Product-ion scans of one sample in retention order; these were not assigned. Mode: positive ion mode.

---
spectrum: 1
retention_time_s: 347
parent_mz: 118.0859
mz: [118.088,102.054,100.024,88.383]
i: [100,26,16,9]

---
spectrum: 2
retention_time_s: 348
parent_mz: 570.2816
mz: [385.276,386.273,189.098,240.049,116.073,293.204,200.146,398.260,501.773,95.084]
i: [100,58,42,39,37,36,36,36,36,34]

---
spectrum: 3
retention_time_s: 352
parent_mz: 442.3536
mz: [442.354,194.123,298.116,174.129,219.965,203.186,115.109,144.104,363.303,207.101]
i: [100,21,20,20,20,19,18,18,17,17]

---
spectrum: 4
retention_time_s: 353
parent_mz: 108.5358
mz: [98.511,98.012,97.515]
i: [100,56,50]

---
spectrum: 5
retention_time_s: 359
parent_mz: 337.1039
mz: [337.102,335.186,324.160,171.114,321.171,333.198,301.130,313.152,230.101,298.208]
i: [100,27,27,27,26,26,24,24,23,22]

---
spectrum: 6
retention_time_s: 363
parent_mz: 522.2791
mz: [339.289,337.283,498.498,436.869,147.078,237.156,242.042,386.190,517.507,263.230]
i: [100,31,28,26,25,25,25,24,24,23]

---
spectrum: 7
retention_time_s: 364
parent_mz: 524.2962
mz: [339.289,340.291,337.337,184.081,499.496,205.118,353.219,507.503,258.009,305.214]
i: [100,38,26,25,25,22,21,21,20,19]

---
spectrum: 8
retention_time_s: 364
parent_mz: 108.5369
mz: [98.512]
i: [100]

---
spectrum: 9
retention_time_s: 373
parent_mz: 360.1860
mz: [148.989,163.076,105.035,166.998,149.991,149.013,163.115,164.080,343.164,299.225]
i: [100,29,15,15,14,11,8,8,7,6]

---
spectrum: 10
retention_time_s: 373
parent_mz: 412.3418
mz: [412.344,393.163,394.170,303.184,304.194,285.172,85.032,303.219,268.165,269.160]
i: [100,88,50,47,29,22,21,21,21,20]

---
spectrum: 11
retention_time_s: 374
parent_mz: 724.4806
mz: [354.231,355.234,211.206,356.231,359.188,305.913,355.326,320.309,711.354,144.032]
i: [100,29,10,7,7,6,5,5,5,5]

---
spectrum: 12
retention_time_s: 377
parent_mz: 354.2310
mz: [144.031,211.204,354.232,263.291,338.217,337.220,337.267,105.036,331.311,229.214]
i: [100,80,64,52,50,45,39,38,35,34]

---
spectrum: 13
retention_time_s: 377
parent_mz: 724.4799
mz: [354.231,365.137,356.223,381.166,381.102,393.167,148.988,383.166,355.231,375.152]
i: [100,46,39,34,30,24,23,22,21,20]

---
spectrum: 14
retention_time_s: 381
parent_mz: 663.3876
mz: [365.134,371.158,366.141,163.082,367.258,147.117,211.207,623.068,252.097,454.105]
i: [100,38,34,26,26,23,22,21,20,19]

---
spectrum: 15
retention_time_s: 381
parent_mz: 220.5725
mz: [215.026,105.032,209.065,197.014,215.113,140.834,191.069]
i: [100,74,56,37,10,6,6]

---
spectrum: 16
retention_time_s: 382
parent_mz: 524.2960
mz: [339.285,453.258,337.268,522.357,340.295,338.280,135.123,266.257,173.023,181.160]
i: [100,58,55,53,51,51,45,43,42,42]

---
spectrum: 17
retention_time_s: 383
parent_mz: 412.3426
mz: [412.338,133.090,136.922,353.264,378.192,344.234,252.230,109.102,243.213,252.881]
i: [100,40,39,36,35,35,31,31,31,28]

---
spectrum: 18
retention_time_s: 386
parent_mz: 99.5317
mz: [88.024,97.007,81.014,99.529]
i: [100,64,62,58]

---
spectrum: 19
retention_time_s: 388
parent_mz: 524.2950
mz: [339.287,337.270,377.130,331.224,245.148,465.117,93.071,419.260,508.497,141.127]
i: [100,67,53,50,48,48,47,44,43,42]

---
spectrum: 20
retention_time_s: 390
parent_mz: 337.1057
mz: [337.105,319.296,193.022,321.313,303.307,318.231,291.131,314.131,275.219,316.143]
i: [100,45,41,31,30,28,23,22,17,17]

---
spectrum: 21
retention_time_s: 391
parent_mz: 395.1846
mz: [395.185,220.210,307.232,378.235,177.105,227.203,133.085,301.234,370.201,303.228]
i: [100,16,15,15,14,14,12,12,12,11]

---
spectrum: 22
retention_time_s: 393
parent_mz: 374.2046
mz: [372.345,283.262,284.271,156.979,262.215,374.204,195.207,314.142,148.985,261.221]
i: [100,97,32,21,20,20,19,19,19,19]

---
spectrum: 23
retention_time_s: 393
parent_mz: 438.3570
mz: [438.358,379.275,121.042,207.175,422.799,86.035,174.126,397.198,277.268,227.197]
i: [100,33,24,22,22,21,19,19,18,17]

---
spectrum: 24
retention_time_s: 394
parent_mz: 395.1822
mz: [395.183,376.165,393.064,184.072,227.197,208.956,210.958,378.342,170.130,289.339]
i: [100,22,19,18,17,17,15,14,14,14]

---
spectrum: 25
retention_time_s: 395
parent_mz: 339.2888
mz: [109.098,265.236,245.228,263.242,191.003,83.088,124.128,202.148,264.250,111.067]
i: [100,80,79,73,62,61,61,61,61,57]

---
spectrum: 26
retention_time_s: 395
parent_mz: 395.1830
mz: [395.180,309.278,309.025,227.203,339.264,255.146,257.294,377.253,393.159]
i: [100,64,21,18,14,12,11,11,11]

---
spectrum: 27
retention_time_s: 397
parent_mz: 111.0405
mz: [99.016,97.033,88.021]
i: [100,86,74]

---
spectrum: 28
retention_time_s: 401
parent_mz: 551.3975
mz: [551.393,526.990,133.087,265.165,124.075,320.199,399.246,542.881,387.809,282.148]
i: [100,66,43,37,35,35,35,33,33,32]

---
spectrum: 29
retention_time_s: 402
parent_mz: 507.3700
mz: [499.358,498.854,499.849,243.148,406.245,501.829,483.123,313.736,415.767,89.063]
i: [100,69,52,50,41,38,32,31,31,29]

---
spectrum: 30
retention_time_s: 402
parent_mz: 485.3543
mz: [232.138,133.088,477.848,479.308,384.241,465.160,339.194,384.738,89.062,98.906]
i: [100,83,80,80,79,78,65,64,53,53]

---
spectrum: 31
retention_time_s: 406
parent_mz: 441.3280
mz: [89.061,340.208,133.084,433.312,432.812,415.262,177.113,178.115,147.095,421.186]
i: [100,74,60,56,51,48,46,43,41,41]

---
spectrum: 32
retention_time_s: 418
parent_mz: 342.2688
mz: [342.265,163.081,291.131,111.090,309.239,82.943,269.041,320.882,239.236,181.045]
i: [100,69,49,42,42,39,37,30,26,22]

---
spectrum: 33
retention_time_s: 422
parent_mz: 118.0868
mz: [118.086,103.273]
i: [100,6]

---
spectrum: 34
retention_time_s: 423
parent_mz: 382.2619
mz: [239.235,363.307,382.260,195.122,144.040,204.074,257.274,239.259,241.251,365.230]
i: [100,92,61,57,38,38,37,34,34,32]

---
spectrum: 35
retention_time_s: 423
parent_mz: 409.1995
mz: [409.200,259.271,125.044,282.051,162.086,115.113,233.178,309.280,277.218,407.341]
i: [100,16,14,13,13,12,12,11,11,10]

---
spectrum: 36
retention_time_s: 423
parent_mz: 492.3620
mz: [89.059,490.199,133.081,367.769,425.177,85.101,475.450,409.195,391.788,486.313]
i: [100,84,56,56,56,55,55,52,51,50]

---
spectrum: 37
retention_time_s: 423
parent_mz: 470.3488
mz: [461.838,462.335,342.773,102.068,133.085,177.110,362.214,451.353,464.314,370.732]
i: [100,91,72,71,65,56,55,52,52,47]

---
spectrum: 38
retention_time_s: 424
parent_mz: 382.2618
mz: [239.232,144.034,382.260,364.308,257.245,240.241,109.114,187.029,173.151,365.238]
i: [100,70,53,51,50,36,31,28,27,27]

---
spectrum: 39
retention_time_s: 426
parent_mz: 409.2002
mz: [409.202,364.061,301.292,254.946,177.116,307.173,339.242,131.070,403.119,173.073]
i: [100,18,16,15,15,14,12,12,12,12]

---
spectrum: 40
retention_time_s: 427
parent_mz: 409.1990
mz: [409.197,391.346,166.094,364.888,339.249,152.959,124.079,177.111,85.106,283.265]
i: [100,17,16,16,15,14,13,12,12,11]

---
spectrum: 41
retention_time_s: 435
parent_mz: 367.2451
mz: [367.245,365.270,305.190,365.134,203.998,319.154,322.166,346.171,170.035,310.152]
i: [100,41,36,34,30,29,28,26,26,24]

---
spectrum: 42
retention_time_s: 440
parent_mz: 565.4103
mz: [221.140,557.411,393.743,102.068,133.090,432.848,556.897,428.767,209.149,494.824]
i: [100,57,54,50,50,45,45,44,44,44]

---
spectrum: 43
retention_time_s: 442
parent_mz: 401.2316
mz: [399.311,311.290,289.246,87.030,399.217,136.090,148.986,252.283,399.257,114.089]
i: [100,39,35,31,26,23,22,20,20,19]

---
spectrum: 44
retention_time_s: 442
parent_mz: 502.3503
mz: [177.109,133.087,184.072,89.061,490.853,491.357,395.224,493.339,493.835,393.238]
i: [100,95,85,79,73,64,63,61,59,56]

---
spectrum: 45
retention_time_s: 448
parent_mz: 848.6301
mz: [848.628,808.001,133.087,331.238,87.044,133.104,454.893,300.213,356.087,647.356]
i: [100,56,37,31,31,27,26,26,24,24]

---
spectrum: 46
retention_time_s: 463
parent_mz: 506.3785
mz: [497.866,498.865,504.351,331.253,245.139,307.145,378.815,485.249,362.262,429.286]
i: [100,65,64,60,57,56,55,55,54,54]

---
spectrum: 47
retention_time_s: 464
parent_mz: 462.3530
mz: [340.213,445.324,124.082,241.137,133.088,142.090,348.717,166.092,177.111,454.328]
i: [100,89,69,63,59,59,59,57,57,57]

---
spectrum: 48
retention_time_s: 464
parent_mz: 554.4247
mz: [537.434,417.167,133.087,517.620,529.826,508.868,509.410,538.449,376.817,325.259]
i: [100,55,51,50,46,42,40,40,39,39]

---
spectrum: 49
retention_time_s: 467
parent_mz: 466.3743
mz: [449.380,421.355,239.164,412.287,167.095,184.952,414.348,251.177,231.194,133.083]
i: [100,92,55,54,48,47,46,44,42,41]

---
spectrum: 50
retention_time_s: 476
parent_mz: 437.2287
mz: [437.229,435.204,240.977,239.144,97.103,185.139,417.315,268.930,421.367,419.375]
i: [100,13,13,13,12,12,10,10,9,9]

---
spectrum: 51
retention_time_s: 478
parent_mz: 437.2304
mz: [437.229,420.819,430.774,291.263,140.064,153.169,89.058,133.097,177.124,372.200]
i: [100,10,10,9,9,9,9,8,7,7]

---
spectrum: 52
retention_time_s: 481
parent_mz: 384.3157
mz: [384.316,336.946,209.088,95.086,109.065,80.948,173.112,247.094,359.198,291.165]
i: [100,22,21,20,19,18,17,17,17,17]

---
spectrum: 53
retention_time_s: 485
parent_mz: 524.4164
mz: [311.164,486.234,257.246,303.231,442.944,89.061,296.344,133.088,80.949,313.268]
i: [100,91,73,73,72,71,71,67,64,60]

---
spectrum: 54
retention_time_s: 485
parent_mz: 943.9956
mz: [943.996,184.890,318.182,430.127,437.243,300.799,204.060,192.070,740.549,751.021]
i: [100,60,53,53,53,48,45,43,43,43]

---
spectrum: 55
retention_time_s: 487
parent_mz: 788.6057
mz: [788.613,133.089,134.096,177.115,97.107,584.762,778.119,117.090,203.175,313.036]
i: [100,47,39,38,35,34,32,31,31,27]

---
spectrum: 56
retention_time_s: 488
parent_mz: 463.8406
mz: [115.110,249.208,243.187,140.071,214.158,173.153,117.089,377.130,202.863,309.221]
i: [100,93,65,61,60,56,54,53,51,50]

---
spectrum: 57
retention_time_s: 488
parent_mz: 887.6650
mz: [173.154,231.197,115.110,117.091,307.744,232.198,468.299,330.244,488.855,233.182]
i: [100,92,71,67,65,61,60,58,58,57]

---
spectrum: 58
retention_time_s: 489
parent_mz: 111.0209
mz: [84.099,111.021]
i: [100,66]

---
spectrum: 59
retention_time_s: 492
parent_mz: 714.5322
mz: [714.531,89.062,549.353,212.126,135.104,315.288,417.274,531.313,651.053,114.145]
i: [100,30,29,29,27,27,27,25,24,24]

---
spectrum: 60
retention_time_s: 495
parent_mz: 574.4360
mz: [574.438,418.372,168.086,420.998,376.724,453.059,228.130,321.260,268.833,510.678]
i: [100,29,29,29,28,26,25,24,23,22]

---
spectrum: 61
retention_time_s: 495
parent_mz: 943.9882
mz: [943.989,887.992,115.112,894.294,242.847,298.730,921.554,332.846,480.208,906.888]
i: [100,53,49,47,42,42,35,31,31,31]

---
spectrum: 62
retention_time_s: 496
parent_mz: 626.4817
mz: [626.479,133.088,177.112,261.115,205.118,272.276,302.269,581.478,90.873,344.863]
i: [100,23,22,22,19,19,19,19,19,19]

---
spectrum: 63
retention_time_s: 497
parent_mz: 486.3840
mz: [486.385,465.880,470.530,117.091,272.200,351.309,172.018,431.067,282.890,229.155]
i: [100,10,9,8,8,8,8,8,7,7]

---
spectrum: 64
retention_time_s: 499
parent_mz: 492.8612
mz: [115.113,173.153,214.154,101.095,178.154,185.137,481.888,232.187,492.860,197.014]
i: [100,95,58,37,31,30,30,29,29,29]

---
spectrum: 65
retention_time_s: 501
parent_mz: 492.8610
mz: [173.153,117.091,214.154,115.112,231.196,81.034,481.867,482.389,175.138,185.135]
i: [100,90,75,74,52,31,27,27,26,26]

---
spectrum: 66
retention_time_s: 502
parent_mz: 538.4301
mz: [538.431,133.083,89.057,493.411,127.154,145.122,331.955,464.753,521.449,521.390]
i: [100,93,85,66,54,53,50,50,46,42]

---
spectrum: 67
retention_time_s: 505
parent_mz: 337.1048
mz: [337.106,125.131,97.103,163.151,321.260,190.901,294.127,127.037,150.148,256.322]
i: [100,39,38,29,27,27,17,15,4,4]

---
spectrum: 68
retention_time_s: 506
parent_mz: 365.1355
mz: [365.137,158.963,211.131,363.311,113.142,184.888,247.016,90.977,95.086,133.088]
i: [100,47,45,38,37,35,34,27,26,26]

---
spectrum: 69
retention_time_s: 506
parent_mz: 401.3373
mz: [401.343,377.775,195.179,229.197,261.912,336.771,88.980,201.148,269.227,109.096]
i: [100,42,38,38,38,37,31,31,31,29]

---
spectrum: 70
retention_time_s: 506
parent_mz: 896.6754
mz: [896.666,175.129,405.333,174.144,504.708,889.705,567.357,862.697,270.226,101.112]
i: [100,43,42,41,40,39,38,37,35,34]

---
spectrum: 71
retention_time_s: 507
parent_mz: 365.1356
mz: [365.139,336.100,319.297,182.963,137.101,363.167,158.963,363.231,191.181,220.806]
i: [100,50,39,35,35,35,30,30,27,27]

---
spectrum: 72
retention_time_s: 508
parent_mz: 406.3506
mz: [133.088,361.332,406.353,336.078,362.349,363.337,389.339,195.128,151.096,283.275]
i: [100,87,62,59,54,51,51,48,47,44]

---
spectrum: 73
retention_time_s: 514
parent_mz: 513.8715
mz: [173.154,115.113,117.092,175.136,231.196,307.249,214.160,185.133,269.727,157.126]
i: [100,60,51,42,22,21,21,20,19,17]

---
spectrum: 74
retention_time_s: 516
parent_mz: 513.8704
mz: [115.112,117.091,233.177,232.208,249.218,99.080,102.066,228.933,231.194,340.187]
i: [100,84,55,49,48,33,33,33,33,33]

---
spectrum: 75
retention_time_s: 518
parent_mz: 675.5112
mz: [675.517,341.292,202.108,227.128,475.758,125.135,171.083,184.075,504.855,173.956]
i: [100,19,17,15,15,15,14,14,13,13]

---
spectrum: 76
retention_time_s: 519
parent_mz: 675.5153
mz: [675.517,173.157,377.258,402.804,419.365,338.337,287.196,322.237,264.234,322.308]
i: [100,16,15,13,12,11,11,11,10,10]

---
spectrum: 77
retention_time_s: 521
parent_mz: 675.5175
mz: [675.516,250.176,337.297,601.504,173.154,202.903,495.275,77.043,117.092,355.281]
i: [100,24,23,23,22,22,22,22,22,22]

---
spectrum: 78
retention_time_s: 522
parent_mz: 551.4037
mz: [115.111,173.152,214.156,243.176,231.195,269.721,117.091,272.197,551.402,81.030]
i: [100,81,69,58,54,48,47,44,38,33]

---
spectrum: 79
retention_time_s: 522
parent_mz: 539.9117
mz: [173.155,115.116,117.091,175.014,231.196,203.161,218.920,175.132,438.225,371.173]
i: [100,44,40,34,34,31,30,30,26,26]

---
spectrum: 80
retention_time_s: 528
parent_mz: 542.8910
mz: [115.112,173.155,117.091,81.033,214.157,243.179,231.197,292.218,483.363,270.227]
i: [100,60,43,25,24,19,17,17,16,16]

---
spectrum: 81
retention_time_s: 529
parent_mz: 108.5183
mz: [108.517,86.508]
i: [100,37]

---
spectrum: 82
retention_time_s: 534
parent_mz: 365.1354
mz: [365.138,90.970,226.947,281.048,265.097,202.900,239.098,184.889,184.920,295.096]
i: [100,54,37,37,36,36,35,34,34,32]

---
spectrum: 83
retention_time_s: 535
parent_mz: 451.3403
mz: [451.339,201.148,216.106,280.195,317.225,370.316,402.800,285.152,221.916,410.118]
i: [100,35,30,28,27,27,27,27,26,25]

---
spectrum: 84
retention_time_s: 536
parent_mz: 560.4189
mz: [117.093,115.111,117.109,90.977,173.154,390.802,175.131,236.908,115.077,116.117]
i: [100,93,66,58,55,47,46,46,43,43]

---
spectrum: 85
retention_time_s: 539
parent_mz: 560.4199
mz: [117.091,115.110,173.153,175.131,233.178,234.178,329.735,338.865,101.095,158.961]
i: [100,90,49,47,42,36,34,33,29,28]

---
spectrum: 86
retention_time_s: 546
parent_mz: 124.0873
mz: [124.087,108.064]
i: [100,16]

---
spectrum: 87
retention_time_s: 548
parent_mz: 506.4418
mz: [171.138,143.105,506.443,111.082,184.888,253.879,314.939,308.903,133.090,354.820]
i: [100,42,36,35,31,29,27,25,24,24]

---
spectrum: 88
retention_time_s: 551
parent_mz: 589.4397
mz: [117.091,175.132,157.125,459.329,101.084,132.985,88.979,314.283,185.897,587.550]
i: [100,52,47,36,32,32,31,31,30,29]

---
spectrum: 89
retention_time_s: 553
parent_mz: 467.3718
mz: [467.372,216.924,451.370,133.085,254.876,410.340,411.194,270.887,272.893,252.873]
i: [100,67,43,38,37,37,37,36,33,32]

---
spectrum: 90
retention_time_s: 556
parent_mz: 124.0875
mz: [124.087,124.030,123.092,123.116]
i: [100,39,28,25]

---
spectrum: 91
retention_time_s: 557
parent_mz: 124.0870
mz: [124.087,94.064]
i: [100,14]

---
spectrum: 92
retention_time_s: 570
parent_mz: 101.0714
mz: [101.075,78.830]
i: [100,11]

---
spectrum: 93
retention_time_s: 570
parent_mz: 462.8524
mz: [226.953,80.950,181.883,442.781,132.992,191.069,460.277,175.040,207.130,346.778]
i: [100,56,56,56,54,53,53,50,50,50]

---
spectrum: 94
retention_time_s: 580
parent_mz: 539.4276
mz: [539.427,156.141,132.992,406.828,523.495,283.195,528.510,105.992,185.131,200.901]
i: [100,19,16,15,14,13,13,12,12,12]

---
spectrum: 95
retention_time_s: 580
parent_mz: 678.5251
mz: [283.259,115.110,678.518,233.173,173.155,281.253,264.849,495.277,330.245,663.464]
i: [100,86,80,74,66,66,64,61,58,58]

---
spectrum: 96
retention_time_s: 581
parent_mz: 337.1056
mz: [337.104,132.989,319.285,170.076,154.010,152.094,328.664,258.872,150.105,170.967]
i: [100,39,34,28,26,25,25,22,20,17]

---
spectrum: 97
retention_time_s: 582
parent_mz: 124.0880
mz: [124.088,122.081]
i: [100,10]

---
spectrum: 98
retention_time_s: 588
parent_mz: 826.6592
mz: [227.198,826.653,824.826,158.961,352.798,697.857,425.744,217.115,218.920,459.838]
i: [100,85,24,24,24,23,22,19,18,18]

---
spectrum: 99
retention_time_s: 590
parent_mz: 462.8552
mz: [226.953,158.963,352.802,208.879,250.884,461.243,207.107,295.192,389.118,90.976]
i: [100,64,34,33,30,29,28,27,27,26]

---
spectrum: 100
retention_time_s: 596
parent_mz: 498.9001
mz: [226.953,158.965,294.940,362.925,90.975,286.052,478.324,474.519,226.985,495.975]
i: [100,64,25,24,22,18,16,16,15,15]

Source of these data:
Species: Homo sapiens
Instrument: maXis
Material: skin swab, Armpit
Treatment: personal products resumed
Time: week 9
Method: C18 positive ESI, maXis Q-TOF
Clinical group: healthy
Title: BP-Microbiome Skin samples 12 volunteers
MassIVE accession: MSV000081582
